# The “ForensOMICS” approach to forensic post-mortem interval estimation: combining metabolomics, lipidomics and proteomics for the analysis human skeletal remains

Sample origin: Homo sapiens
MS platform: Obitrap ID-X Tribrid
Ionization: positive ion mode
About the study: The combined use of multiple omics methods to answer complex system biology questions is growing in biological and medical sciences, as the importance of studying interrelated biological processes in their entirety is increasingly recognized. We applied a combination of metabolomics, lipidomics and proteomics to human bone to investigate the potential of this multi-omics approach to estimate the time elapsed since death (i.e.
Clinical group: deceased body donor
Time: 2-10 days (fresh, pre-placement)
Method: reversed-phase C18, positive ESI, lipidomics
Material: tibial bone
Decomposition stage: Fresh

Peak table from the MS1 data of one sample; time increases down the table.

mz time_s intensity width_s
827.703 550 2.2e6 14
621.545 550 1.7e6 5
843.707 550 1.5e6 9
880.114 550 1.5e6 6
759.612 550 1.5e6 14
854.705 550 1.2e6 10
616.459 550 1.0e6 10
734.521 550 1.0e6 7
737.629 550 9.6e5 4
924.140 550 8.1e5 7
880.615 550 7.6e5 5
803.579 550 7.0e5 5
509.384 550 5.7e5 6
799.644 550 4.4e5 13
439.383 551 1.0e6 13
989.783 551 8.7e5 13
949.713 551 6.1e5 14
535.902 551 5.3e5 14
987.766 551 5.3e5 27
624.456 551 5.2e5 10
857.598 551 1.3e6 13
1184.844 551 6.4e5 7
941.703 551 5.8e5 18
967.716 551 4.5e5 12
496.385 552 1.0e6 25
785.625 552 7.1e5 14
844.084 552 6.0e5 9
563.068 552 5.7e5 6
815.077 552 5.6e5 5
532.384 552 5.2e5 5
793.064 552 4.5e5 4
483.376 552 4.4e5 13
554.426 552 4.3e5 5
576.411 552 4.1e5 2
702.502 552 4.0e5 3
982.787 553 9.3e5 24
1022.822 553 6.7e5 4
763.646 553 5.6e5 6
781.638 553 5.1e5 9
807.653 553 4.3e5 5
